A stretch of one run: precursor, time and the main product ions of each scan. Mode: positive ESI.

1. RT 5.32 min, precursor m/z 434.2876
m/z: 106.9889; 119.9851; 122.0012; 133.0073; 160.0207; 178.0330; 179.0168; 180.0207; 196.0448; 280.2517; 313.2636; 326.2585; 327.2621; 358.2324
height: 8; 25; 9; 6; 9; 6; 100; 7; 31; 6; 12; 31; 6; 20

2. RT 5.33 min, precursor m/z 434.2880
m/z: 88.9762; 106.9880; 119.9852; 122.0014; 160.0219; 178.0332; 179.0173; 180.0209; 196.0450; 256.2469; 280.2505; 313.2627; 326.2588; 358.2310
height: 7; 8; 29; 9; 7; 6; 100; 9; 25; 6; 7; 10; 27; 14

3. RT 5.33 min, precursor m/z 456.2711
m/z: 121.0755; 140.0455; 173.0030; 200.9988; 218.0268; 220.0272; 308.2495; 348.2465; 454.3050; 456.2701
height: 4; 4; 15; 10; 58; 5; 5; 6; 5; 100

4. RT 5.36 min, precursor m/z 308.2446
m/z: 91.0246; 95.0564; 105.0407; 117.0420; 123.0555; 152.9812; 161.1115; 170.9931; 177.1089; 179.1235; 180.1260; 193.1337; 275.1866; 308.2427
height: 10; 9; 14; 9; 23; 12; 10; 18; 13; 100; 11; 15; 10; 35

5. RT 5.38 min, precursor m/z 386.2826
m/z: 71.0540; 81.0375; 84.0140; 84.9972; 95.0564; 102.0266; 109.0743; 130.0252; 131.0290; 148.0369; 149.0417
height: 4; 4; 56; 3; 9; 37; 6; 100; 5; 79; 4

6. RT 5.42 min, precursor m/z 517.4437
m/z: 69.0371; 83.0552; 85.0707; 97.0725; 98.0760; 111.0898; 112.0931; 125.1071; 126.1103; 139.1244; 195.1919; 205.1765; 213.2038; 214.2075
height: 10; 36; 4; 54; 5; 50; 5; 29; 3; 14; 5; 3; 100; 16

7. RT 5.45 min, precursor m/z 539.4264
m/z: 83.0563; 95.0574; 109.0747; 123.0898; 125.1062; 137.1083; 151.1262; 207.1904; 225.2027; 269.1635; 281.1965; 282.1978; 288.1797; 333.1809
height: 11; 37; 22; 13; 7; 10; 9; 20; 23; 11; 100; 14; 7; 15

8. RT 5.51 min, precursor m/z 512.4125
m/z: 89.0301; 133.0615; 177.0907; 221.1214; 239.1324; 283.1617; 327.1902; 328.1949; 453.2121; 454.2150; 509.2766; 510.2796
height: 40; 55; 21; 3; 6; 8; 39; 4; 8; 6; 100; 35

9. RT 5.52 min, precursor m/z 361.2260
m/z: 74.0279; 89.0316; 104.0247; 120.0528; 121.0414; 133.0062; 150.0365; 301.1598; 312.2413; 313.2438; 343.2146; 344.2181; 358.3599; 361.2263
height: 9; 8; 14; 20; 9; 35; 27; 11; 14; 9; 100; 21; 10; 59

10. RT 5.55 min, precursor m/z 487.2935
m/z: 263.0328; 264.0355; 319.0982; 320.1027; 375.1635; 376.1673; 431.2286
height: 36; 4; 73; 14; 100; 23; 12

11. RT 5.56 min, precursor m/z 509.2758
m/z: 89.0305; 133.0608; 155.0866; 301.1626; 302.1664; 321.1084; 321.2274; 377.1659; 433.2360; 453.2118; 454.2170; 507.2422; 507.3265; 509.2752
height: 1; 1; 1; 1; 1; 1; 1; 1; 1; 12; 3; 1; 4; 100

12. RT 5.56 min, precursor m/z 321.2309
m/z: 81.0388; 109.0376; 123.0546; 135.0570; 193.1395; 194.1425; 205.1415; 261.2061; 289.2007; 321.2305
height: 5; 10; 16; 4; 100; 13; 3; 4; 4; 18

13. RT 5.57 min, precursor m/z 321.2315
m/z: 81.0404; 109.0379; 119.0586; 123.0548; 135.0571; 137.0724; 145.0776; 149.0737; 159.0947; 193.1397; 194.1429; 261.2061; 289.2046; 321.2313
height: 6; 11; 5; 20; 7; 4; 6; 4; 4; 100; 13; 4; 5; 14

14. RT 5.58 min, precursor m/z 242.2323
m/z: 71.0544; 88.0453; 102.0634; 105.0411; 116.0793; 135.0954; 170.9980; 185.0660; 198.2020; 242.2318
height: 4; 6; 13; 3; 5; 4; 2; 2; 4; 100

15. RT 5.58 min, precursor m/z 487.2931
m/z: 145.0284; 263.0331; 264.0374; 301.1638; 319.0995; 320.1027; 375.1636; 376.1672; 431.2280
height: 3; 33; 4; 6; 67; 12; 100; 25; 9

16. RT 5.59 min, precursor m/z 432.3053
m/z: 123.0198; 136.0510; 138.9628; 147.0235; 156.9743; 158.0376; 165.0333; 166.0344; 182.0603; 219.0615; 301.1566; 365.0966; 429.3124; 430.3167
height: 4; 56; 13; 7; 6; 6; 40; 6; 15; 6; 7; 5; 100; 57

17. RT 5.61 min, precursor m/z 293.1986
m/z: 93.0431; 95.0561; 107.0594; 109.0380; 121.0758; 123.0546; 135.0550; 137.0716; 179.1228; 180.1255; 187.0911; 205.1408; 237.1299; 293.1979
height: 5; 5; 9; 17; 5; 40; 11; 5; 100; 10; 5; 4; 6; 16

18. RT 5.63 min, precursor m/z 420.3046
m/z: 91.0253; 105.0426; 119.0222; 123.0189; 124.0228; 128.9934; 136.0515; 137.0540; 147.0212; 165.0324; 166.0348; 182.0617; 185.0621; 269.1649
height: 7; 7; 11; 17; 4; 12; 100; 4; 7; 62; 9; 30; 11; 4

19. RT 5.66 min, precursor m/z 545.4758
m/z: 69.0380; 71.0537; 83.0550; 85.0714; 97.0727; 98.0766; 111.0898; 112.0927; 125.1071; 139.1239; 153.1409; 209.2076; 227.2201; 228.2248
height: 11; 5; 34; 4; 73; 4; 57; 4; 24; 14; 8; 4; 100; 18

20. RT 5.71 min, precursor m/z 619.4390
m/z: 289.9299; 291.9280; 331.9420; 351.9522; 393.9603; 413.9671; 415.9677; 455.9809; 475.9924; 477.9839; 540.0021; 541.0060; 558.0144; 619.4390
height: 1; 1; 1; 1; 3; 1; 2; 3; 3; 6; 12; 1; 4; 100

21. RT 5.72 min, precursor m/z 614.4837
m/z: 89.0301; 90.0318; 133.0621; 134.0650; 177.0910; 221.1208; 301.1642; 315.1785; 317.1976; 331.2102; 371.2208; 372.2329; 386.2568; 415.2462
height: 49; 9; 100; 9; 65; 9; 11; 12; 9; 13; 11; 9; 28; 38

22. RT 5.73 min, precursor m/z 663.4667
m/z: 301.1638; 315.1775; 317.1963; 321.2315; 331.2133; 364.2748; 365.2748; 376.2750; 386.2586; 396.2481; 418.2273; 420.2426; 661.4308; 663.4669
height: 15; 15; 15; 12; 29; 67; 14; 36; 22; 11; 20; 12; 20; 100

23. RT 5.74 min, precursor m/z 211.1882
m/z: 67.0221; 68.0237; 69.0369; 79.0234; 81.0398; 83.0566; 85.0344; 93.0398; 95.0570; 96.0600; 109.0739; 167.0381; 169.0536; 193.0557
height: 32; 6; 13; 22; 74; 12; 6; 18; 100; 8; 20; 7; 21; 17

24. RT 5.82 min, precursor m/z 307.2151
m/z: 93.0397; 95.0569; 107.0590; 109.0376; 123.0546; 135.0561; 145.0778; 149.1103; 193.1398; 194.1441; 207.1568; 237.1315; 259.2271; 307.2149
height: 6; 4; 5; 9; 32; 17; 5; 6; 100; 10; 3; 8; 4; 25

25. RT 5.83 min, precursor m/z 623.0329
m/z: 287.9352; 315.1807; 331.9442; 393.9635; 413.9706; 415.9636; 455.9826; 457.9833; 475.9870; 477.9839; 540.0030; 541.0052; 558.0165; 623.0319
height: 4; 13; 5; 16; 12; 9; 14; 4; 13; 34; 82; 8; 22; 100

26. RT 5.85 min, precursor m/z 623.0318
m/z: 315.1799; 331.2108; 331.9426; 351.9519; 393.9638; 413.9707; 415.9663; 455.9807; 475.9882; 477.9857; 540.0037; 541.0031; 558.0126; 623.0314
height: 26; 8; 12; 8; 22; 9; 12; 13; 18; 31; 92; 9; 26; 100

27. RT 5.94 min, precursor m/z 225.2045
m/z: 67.0212; 69.0377; 79.0219; 81.0395; 82.0427; 83.0554; 93.0410; 94.0406; 95.0565; 96.0608; 109.0746; 123.0905
height: 13; 5; 11; 38; 5; 9; 9; 4; 100; 3; 26; 8

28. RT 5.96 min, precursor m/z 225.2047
m/z: 67.0216; 69.0375; 79.0238; 81.0393; 83.0552; 93.0411; 95.0568; 96.0609; 97.0727; 109.0741; 123.0908
height: 19; 9; 9; 51; 9; 12; 100; 7; 5; 29; 6

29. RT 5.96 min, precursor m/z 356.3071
m/z: 69.0374; 81.0405; 86.0667; 87.0701; 95.0558; 118.0580; 132.0769; 133.0768; 192.9998; 227.0049; 249.0736; 287.1829; 315.1775; 327.1592
height: 4; 6; 100; 7; 8; 10; 61; 5; 4; 6; 5; 11; 13; 4

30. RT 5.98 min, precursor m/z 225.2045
m/z: 67.0216; 69.0377; 79.0230; 81.0392; 83.0547; 93.0399; 95.0566; 97.0729; 109.0739; 123.0915
height: 38; 11; 14; 60; 17; 9; 100; 5; 30; 7

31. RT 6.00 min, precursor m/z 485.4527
m/z: 71.0520; 85.0710; 95.0561; 103.0465; 109.0742; 111.0895; 123.0918; 137.1084; 201.1659; 225.2035; 243.2156; 244.2201; 261.2284; 262.2346
height: 8; 20; 24; 5; 11; 7; 9; 5; 5; 20; 100; 12; 27; 5

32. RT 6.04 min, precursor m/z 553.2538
m/z: 99.0350; 135.0929; 287.1841; 313.1684; 313.1996; 329.1954; 400.2784; 419.1779; 420.1786; 537.5017; 550.3659; 550.6290; 551.3540; 553.2537
height: 2; 2; 3; 3; 8; 2; 3; 6; 2; 2; 5; 4; 9; 100

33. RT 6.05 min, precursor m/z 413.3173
m/z: 103.0270; 119.0586; 120.0547; 131.0229; 133.0076; 166.0651; 413.3151
height: 4; 4; 100; 3; 4; 45; 25

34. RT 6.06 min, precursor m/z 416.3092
m/z: 103.0263; 104.0245; 120.0546; 121.0574; 131.0228; 133.0056; 149.0347; 150.0366; 166.0652; 167.0689; 413.3173; 414.3177
height: 4; 4; 100; 14; 3; 4; 3; 10; 57; 8; 6; 8

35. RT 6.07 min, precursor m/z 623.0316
m/z: 329.1945; 331.9440; 351.9508; 393.9639; 413.9694; 415.9675; 455.9794; 457.9765; 475.9879; 477.9842; 540.0033; 541.0085; 558.0148; 623.0309
height: 4; 7; 8; 19; 8; 11; 11; 5; 17; 29; 74; 9; 26; 100

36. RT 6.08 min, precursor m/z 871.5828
m/z: 145.0260; 163.0383; 163.1261; 184.0535; 191.1601; 205.1774; 231.1944; 319.2529; 337.2637; 493.4362; 511.4471; 529.4581; 530.4626; 531.4659
height: 13; 36; 14; 12; 16; 6; 8; 6; 16; 7; 11; 100; 40; 8

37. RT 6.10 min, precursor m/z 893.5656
m/z: 313.2013; 530.4630; 893.5656
height: 2; 1; 100

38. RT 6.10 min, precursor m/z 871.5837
m/z: 145.0260; 149.1098; 163.0385; 163.1265; 184.0535; 191.1601; 231.1948; 301.2416; 337.2635; 493.4366; 511.4474; 529.4584; 530.4622; 531.4650
height: 16; 7; 38; 15; 9; 17; 7; 7; 16; 7; 12; 100; 37; 8

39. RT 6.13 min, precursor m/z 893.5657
m/z: 146.9591; 313.2005; 314.1993; 329.1950; 414.2869; 527.1575; 530.4600; 709.6095; 833.6180; 834.6177; 875.8088; 876.8189; 891.0993; 893.5646
height: 2; 3; 1; 1; 1; 1; 1; 2; 1; 1; 1; 1; 1; 100

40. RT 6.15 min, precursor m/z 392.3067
m/z: 72.0494; 120.0552; 154.0602; 233.0747; 313.1525; 327.1434; 390.3293; 392.3073
height: 3; 3; 10; 4; 5; 4; 3; 100

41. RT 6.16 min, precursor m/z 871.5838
m/z: 145.0260; 149.1102; 163.0377; 163.1264; 184.0532; 191.1612; 231.1942; 301.1996; 337.2643; 493.4339; 511.4492; 529.4578; 530.4617; 613.4979
height: 13; 8; 43; 10; 100; 13; 10; 32; 14; 12; 12; 92; 44; 10

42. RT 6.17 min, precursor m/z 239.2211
m/z: 67.0220; 69.0364; 79.0227; 81.0395; 82.0436; 83.0553; 93.0403; 95.0568; 96.0601; 97.0717; 107.0574; 109.0741; 123.0917; 135.0550
height: 26; 6; 14; 54; 6; 23; 9; 100; 10; 8; 3; 30; 7; 4

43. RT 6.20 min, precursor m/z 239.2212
m/z: 67.0210; 69.0378; 79.0237; 81.0392; 82.0432; 83.0547; 93.0397; 94.0460; 95.0569; 96.0610; 97.0718; 107.0585; 109.0728; 123.0911
height: 18; 8; 12; 62; 10; 8; 6; 7; 100; 11; 11; 5; 12; 9

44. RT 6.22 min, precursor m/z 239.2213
m/z: 67.0227; 68.0255; 71.0523; 79.0238; 81.0396; 82.0428; 83.0544; 93.0416; 95.0572; 96.0595; 107.0579; 109.0735; 135.0513; 198.2013
height: 26; 5; 11; 12; 54; 6; 11; 7; 100; 10; 5; 29; 8; 6

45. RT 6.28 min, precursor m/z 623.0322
m/z: 331.9414; 341.1984; 351.9507; 393.9636; 413.9680; 415.9672; 455.9846; 457.9791; 475.9909; 477.9850; 540.0050; 541.0096; 558.0161; 623.0315
height: 6; 6; 6; 14; 10; 11; 11; 7; 16; 25; 79; 8; 26; 100

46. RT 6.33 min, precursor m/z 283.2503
m/z: 74.0278; 83.0561; 93.0416; 95.0564; 97.0334; 97.0739; 102.0645; 107.0586; 121.0743; 135.0921; 149.1099; 153.1060; 167.1205; 240.2510
height: 44; 100; 79; 79; 36; 63; 86; 84; 87; 69; 58; 57; 32; 47

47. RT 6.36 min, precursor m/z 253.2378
m/z: 67.0220; 69.0375; 79.0228; 81.0387; 82.0421; 93.0401; 95.0567; 96.0614; 97.0739; 109.0738; 123.0910; 135.0560; 137.1096; 164.9114
height: 15; 4; 8; 48; 5; 6; 100; 10; 6; 35; 17; 8; 10; 4

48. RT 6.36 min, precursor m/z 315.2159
m/z: 81.0407; 83.0188; 89.0285; 95.0558; 96.0596; 98.0752; 109.0737; 154.1069; 164.1279; 268.0804; 271.2497; 272.2502; 290.2613; 315.2158
height: 11; 9; 17; 17; 9; 10; 9; 9; 8; 9; 11; 43; 15; 100

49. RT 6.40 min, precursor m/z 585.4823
m/z: 117.0110; 117.0463; 131.0629; 315.2169; 331.2563; 527.1512; 565.5382; 566.5361; 583.5466
height: 4; 3; 3; 17; 9; 6; 11; 5; 100

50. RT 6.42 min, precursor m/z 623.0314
m/z: 315.2155; 331.9448; 351.9511; 393.9616; 413.9713; 415.9660; 455.9827; 457.9777; 475.9882; 477.9852; 540.0039; 541.0035; 558.0162; 623.0324
height: 8; 9; 5; 14; 9; 12; 13; 4; 18; 27; 80; 10; 24; 100

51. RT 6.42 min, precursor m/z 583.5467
m/z: 117.0107; 131.0641; 313.2009; 313.2786; 315.2162; 316.2195; 331.2570; 331.2917; 527.1485; 565.5363; 566.5377; 583.5470
height: 3; 6; 4; 5; 85; 13; 10; 4; 5; 9; 7; 100

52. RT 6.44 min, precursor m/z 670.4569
m/z: 81.0018; 117.0655; 118.0684; 145.0258; 157.0792; 163.0384; 164.0422; 175.1132; 186.1043; 215.1256; 365.0984; 389.2430; 622.0125; 670.4558
height: 1; 3; 1; 2; 1; 3; 1; 1; 2; 1; 1; 2; 1; 100

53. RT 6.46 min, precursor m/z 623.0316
m/z: 289.9308; 331.9445; 351.9518; 353.9471; 393.9626; 413.9704; 415.9646; 455.9828; 475.9870; 477.9854; 540.0025; 541.0062; 558.0139; 623.0309
height: 4; 8; 8; 6; 15; 12; 15; 14; 15; 37; 81; 10; 30; 100

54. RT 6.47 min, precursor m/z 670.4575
m/z: 117.0639; 145.0255; 163.0381; 175.1119; 233.1606; 325.0998; 365.0978; 447.2815; 505.3281; 527.1581; 563.3727; 622.0257; 668.7642; 670.4550
height: 2; 3; 4; 2; 2; 2; 1; 2; 2; 1; 3; 1; 1; 100

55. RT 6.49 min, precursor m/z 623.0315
m/z: 289.9311; 331.9451; 351.9541; 393.9623; 413.9712; 415.9658; 455.9817; 457.9787; 475.9882; 477.9861; 540.0034; 541.0062; 558.0162; 623.0311
height: 5; 10; 7; 19; 11; 9; 14; 7; 19; 35; 92; 10; 25; 100

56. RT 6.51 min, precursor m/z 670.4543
m/z: 145.0261; 163.0403; 164.0392; 177.0746; 184.8699; 325.1005; 326.1168; 341.1499; 365.0961; 437.1856; 527.1525; 627.4949; 668.3215; 670.4551
height: 24; 18; 7; 5; 7; 13; 5; 9; 15; 6; 8; 5; 7; 100

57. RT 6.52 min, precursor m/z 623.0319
m/z: 289.9308; 290.9133; 331.9436; 351.9498; 393.9630; 413.9677; 415.9641; 455.9818; 475.9901; 477.9852; 540.0047; 541.0078; 558.0121; 623.0327
height: 6; 6; 11; 8; 23; 14; 15; 19; 18; 35; 93; 8; 32; 100

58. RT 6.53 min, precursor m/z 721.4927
m/z: 117.0654; 131.0447; 175.1149; 215.1282; 273.1718; 291.2059; 365.0952; 433.2659; 599.5011; 621.4868; 718.1332; 718.4807; 719.4788; 721.4902
height: 4; 2; 3; 2; 2; 3; 2; 2; 2; 2; 3; 3; 2; 100

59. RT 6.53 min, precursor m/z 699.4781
m/z: 115.0482; 117.0633; 157.0790; 157.1009; 175.1138; 215.1342; 233.1546; 365.0959; 599.4935; 600.5103; 679.4587; 697.4207; 697.4663; 699.4781
height: 1; 7; 1; 1; 5; 2; 2; 2; 3; 1; 1; 1; 1; 100

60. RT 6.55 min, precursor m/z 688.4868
m/z: 115.0479; 117.0643; 157.0794; 175.1127; 186.1031; 233.1575; 291.2028; 365.0985; 447.2821; 545.3681; 679.4559; 685.4448; 685.5085; 686.4348
height: 24; 100; 37; 63; 35; 54; 27; 26; 30; 20; 35; 42; 26; 24

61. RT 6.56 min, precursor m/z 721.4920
m/z: 99.0493; 115.0500; 117.0650; 131.0487; 175.1105; 206.1220; 233.1578; 244.1505; 365.0945; 447.2852; 648.1634; 718.1329; 719.4681; 721.4915
height: 3; 4; 9; 4; 4; 3; 6; 3; 6; 4; 3; 3; 5; 100

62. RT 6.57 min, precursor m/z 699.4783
m/z: 115.0490; 117.0648; 157.0813; 175.1134; 186.1043; 215.1262; 233.1575; 255.1422; 291.2005; 389.2421; 505.3257; 599.5026; 621.4215; 699.4781
height: 1; 4; 2; 3; 1; 1; 2; 1; 1; 1; 1; 2; 1; 100

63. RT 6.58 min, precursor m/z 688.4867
m/z: 115.0471; 117.0641; 157.0800; 175.1130; 186.1040; 233.1575; 255.1433; 365.1010; 371.2370; 389.2442; 447.2820; 505.3242; 685.4525; 686.4457
height: 27; 71; 22; 100; 38; 20; 20; 25; 22; 32; 39; 22; 43; 21

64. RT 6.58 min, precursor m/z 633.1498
m/z: 223.0481; 225.0287; 284.9938; 286.9937; 299.0519; 355.0618; 356.0632; 357.0584; 358.0584; 361.0150; 630.0786; 630.4160; 630.7559; 633.1502
height: 11; 4; 5; 8; 6; 10; 7; 19; 5; 4; 11; 5; 7; 100

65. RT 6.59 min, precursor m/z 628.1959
m/z: 73.0153; 223.0464; 225.0273; 266.9869; 281.0376; 284.9959; 299.0492; 355.0601; 356.0626; 357.0528; 359.0197; 371.0939; 625.4167; 625.9325
height: 15; 54; 29; 19; 25; 30; 47; 100; 40; 24; 28; 18; 25; 15

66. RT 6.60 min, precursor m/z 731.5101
m/z: 145.0250; 175.1119; 365.0972; 437.1918; 527.1552; 699.9830; 728.4901; 728.9915; 729.4952; 731.5092
height: 1; 1; 1; 1; 1; 1; 2; 2; 2; 100

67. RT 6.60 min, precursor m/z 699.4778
m/z: 115.0485; 117.0639; 157.0811; 175.1125; 177.0936; 186.1039; 291.2079; 389.2430; 447.2846; 528.1628; 599.5010; 601.5197; 697.4538; 699.4767
height: 4; 3; 3; 2; 1; 2; 1; 2; 1; 1; 2; 1; 1; 100

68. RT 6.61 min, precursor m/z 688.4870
m/z: 117.0645; 157.0967; 175.1142; 186.1044; 215.1262; 233.1601; 313.1883; 365.1000; 447.2831; 505.3311; 621.4284; 685.4398; 686.4509; 686.9460
height: 35; 18; 22; 15; 14; 19; 17; 14; 27; 27; 14; 58; 100; 52

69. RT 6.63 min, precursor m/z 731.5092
m/z: 89.0322; 99.0522; 109.0722; 117.0639; 175.1108; 329.2344; 365.0947; 728.4962; 728.9240; 729.0022; 729.4036; 729.5020; 730.0026; 731.5104
height: 1; 1; 1; 2; 1; 1; 1; 23; 1; 17; 1; 8; 3; 100

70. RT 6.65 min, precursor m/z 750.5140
m/z: 99.0519; 115.0492; 117.0636; 175.1120; 186.1028; 233.1605; 389.2378; 651.4521; 689.2086; 690.2306; 747.1662; 747.4774; 748.1723; 750.5120
height: 2; 2; 6; 5; 5; 3; 2; 2; 6; 2; 2; 4; 2; 100

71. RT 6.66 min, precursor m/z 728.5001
m/z: 117.0648; 157.0992; 163.0377; 163.1261; 175.1132; 186.1051; 215.1340; 233.1588; 313.1903; 365.0968; 389.2478; 529.4542; 685.4330; 728.4991
height: 5; 2; 1; 2; 5; 2; 1; 2; 1; 2; 1; 1; 1; 100

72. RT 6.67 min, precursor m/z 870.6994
m/z: 184.0532; 185.0572; 867.5852; 868.0907; 868.5945; 869.0891; 870.6951
height: 100; 6; 30; 25; 14; 8; 12

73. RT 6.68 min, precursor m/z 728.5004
m/z: 115.0485; 117.0651; 157.0808; 175.1120; 186.1026; 233.1594; 291.2005; 365.0981; 389.2424; 421.2531; 530.4515; 679.4637; 685.4275; 728.4979
height: 1; 6; 1; 6; 2; 2; 1; 2; 2; 1; 1; 1; 2; 100

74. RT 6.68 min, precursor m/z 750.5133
m/z: 86.0635; 115.0469; 117.0645; 123.0876; 131.0448; 175.1118; 365.0998; 389.2490; 437.1885; 689.2155; 690.2145; 747.4866; 747.5609; 750.5113
height: 2; 2; 5; 1; 2; 2; 3; 2; 2; 6; 3; 2; 2; 100

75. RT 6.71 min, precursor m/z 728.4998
m/z: 99.0522; 117.0649; 157.0816; 175.1123; 186.1041; 233.1611; 244.1501; 365.0973; 389.2434; 447.2917; 505.3309; 621.4126; 679.4628; 728.4992
height: 1; 3; 2; 2; 2; 1; 1; 2; 1; 1; 1; 1; 1; 100

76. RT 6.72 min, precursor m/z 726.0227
m/z: 115.0480; 117.0646; 157.0820; 175.1120; 186.1039; 215.1272; 233.1574; 291.1996; 313.1956; 389.2449; 447.2878; 621.4268; 685.4359; 722.4761
height: 28; 100; 29; 96; 56; 38; 76; 20; 21; 26; 31; 26; 23; 22

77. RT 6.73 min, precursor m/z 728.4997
m/z: 117.0645; 157.0809; 175.1138; 186.1026; 215.1262; 233.1583; 365.0942; 389.2414; 447.2905; 505.3260; 679.4770; 685.4421; 686.4402; 728.4982
height: 2; 1; 2; 2; 1; 2; 2; 1; 2; 2; 1; 2; 1; 100

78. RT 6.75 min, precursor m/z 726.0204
m/z: 117.0656; 157.0827; 175.1138; 186.1051; 233.1569; 244.1484; 365.0946; 387.2294; 389.2410; 447.2827; 679.4618; 685.4299; 686.4474; 723.4816
height: 100; 53; 98; 68; 35; 48; 70; 34; 55; 50; 38; 62; 33; 45

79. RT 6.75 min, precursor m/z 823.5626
m/z: 117.0639; 163.0373; 175.1115; 186.1089; 351.1294; 365.0995; 437.1919; 527.1674; 652.3878; 653.4111; 689.2184; 820.5419; 821.6142; 823.5613
height: 6; 4; 4; 5; 3; 10; 3; 3; 7; 3; 2; 7; 3; 100

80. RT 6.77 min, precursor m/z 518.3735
m/z: 249.0516; 305.1193; 306.1239; 361.1833; 362.1883; 363.1886; 417.2476; 418.2516; 473.3142; 474.3151
height: 5; 21; 5; 100; 22; 5; 53; 15; 23; 6

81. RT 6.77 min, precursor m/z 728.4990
m/z: 133.0626; 157.0798; 186.1058; 365.0928; 386.0718; 447.2897; 527.1573; 589.4819; 679.4811; 685.4388; 686.4342; 726.4791; 726.9919; 728.4984
height: 2; 2; 4; 5; 2; 4; 3; 2; 2; 5; 4; 2; 2; 100

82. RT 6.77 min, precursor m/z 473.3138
m/z: 249.0527; 250.0565; 305.1180; 306.1228; 361.1834; 362.1870; 417.2472; 418.2524; 471.3223
height: 20; 6; 48; 6; 100; 20; 17; 4; 5

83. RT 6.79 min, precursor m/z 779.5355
m/z: 117.0643; 157.0794; 175.1116; 186.1036; 215.1267; 233.1596; 273.1718; 437.1970; 527.1554; 776.1882; 776.5122; 777.1820; 777.5740; 779.5356
height: 5; 2; 6; 2; 2; 2; 2; 2; 2; 3; 3; 2; 14; 100

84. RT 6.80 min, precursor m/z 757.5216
m/z: 115.0501; 117.0647; 133.0607; 157.0806; 175.1113; 186.1018; 233.1572; 244.1491; 365.0974; 389.2422; 575.5084; 599.5023; 621.4183; 757.5206
height: 2; 5; 1; 2; 4; 2; 3; 1; 2; 2; 1; 1; 1; 100

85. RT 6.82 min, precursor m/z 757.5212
m/z: 117.0646; 157.0830; 175.1135; 186.1028; 215.1257; 233.1597; 244.1495; 291.2069; 365.0946; 389.2469; 505.3280; 599.5029; 755.5394; 757.5203
height: 3; 2; 3; 4; 2; 2; 2; 1; 2; 1; 1; 1; 1; 100

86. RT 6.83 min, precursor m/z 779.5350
m/z: 80.9985; 117.0648; 157.1015; 175.1100; 186.1043; 215.1279; 233.1558; 365.0944; 776.1694; 776.5142; 776.8423; 777.1694; 777.5740; 779.5329
height: 3; 8; 3; 8; 7; 4; 4; 5; 5; 11; 7; 4; 84; 100

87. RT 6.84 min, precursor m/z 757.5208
m/z: 99.0527; 117.0653; 157.0802; 175.1110; 186.1037; 233.1592; 291.2026; 331.1989; 389.2410; 447.2892; 505.3291; 563.3811; 599.4981; 757.5206
height: 1; 4; 2; 3; 3; 2; 1; 1; 2; 1; 1; 1; 1; 100

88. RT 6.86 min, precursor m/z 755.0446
m/z: 117.0647; 157.0812; 175.1112; 185.0953; 186.1041; 215.1293; 233.1585; 313.1841; 331.2059; 365.0972; 389.2435; 447.2879; 527.1533; 737.5140
height: 100; 65; 54; 20; 72; 32; 47; 30; 23; 40; 34; 37; 21; 21

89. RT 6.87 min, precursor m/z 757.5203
m/z: 117.0645; 157.0809; 175.1127; 186.1039; 233.1575; 331.1968; 365.0982; 389.2449; 447.2916; 505.3401; 679.4647; 737.5107; 755.4543; 757.5201
height: 5; 2; 3; 2; 1; 1; 1; 2; 1; 1; 1; 1; 1; 100

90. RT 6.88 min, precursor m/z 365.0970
m/z: 203.0312; 347.0853; 348.0931; 365.0956
height: 15; 10; 6; 100

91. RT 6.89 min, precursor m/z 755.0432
m/z: 115.0476; 117.0645; 157.0830; 175.1114; 186.1031; 215.1272; 233.1597; 331.2002; 365.0947; 389.2475; 447.2941; 563.3701; 599.4958; 753.4927
height: 50; 100; 63; 98; 52; 40; 70; 37; 38; 42; 68; 39; 34; 33

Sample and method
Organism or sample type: Amycolatopsis sp. AA4
Acquired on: impact HD
Preparation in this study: Culture on ISP2 agar 4 days, extracted with 50% MeOH/water, freeze-dried and resuspended; UltiMate 3000 UPLC, Kinetex 1.7 um C18 column, Bruker Maxis Impact Q-TOF, ESI positive.
This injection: method: C18 reversed phase, positive ESI, Q-TOF (impact HD); genome: CP024894; time: 4 days; strain: AA4; extract: 50% methanol in water; medium: ISP2 agar
Project: Amycolatopsis sp AA4 - small dataset
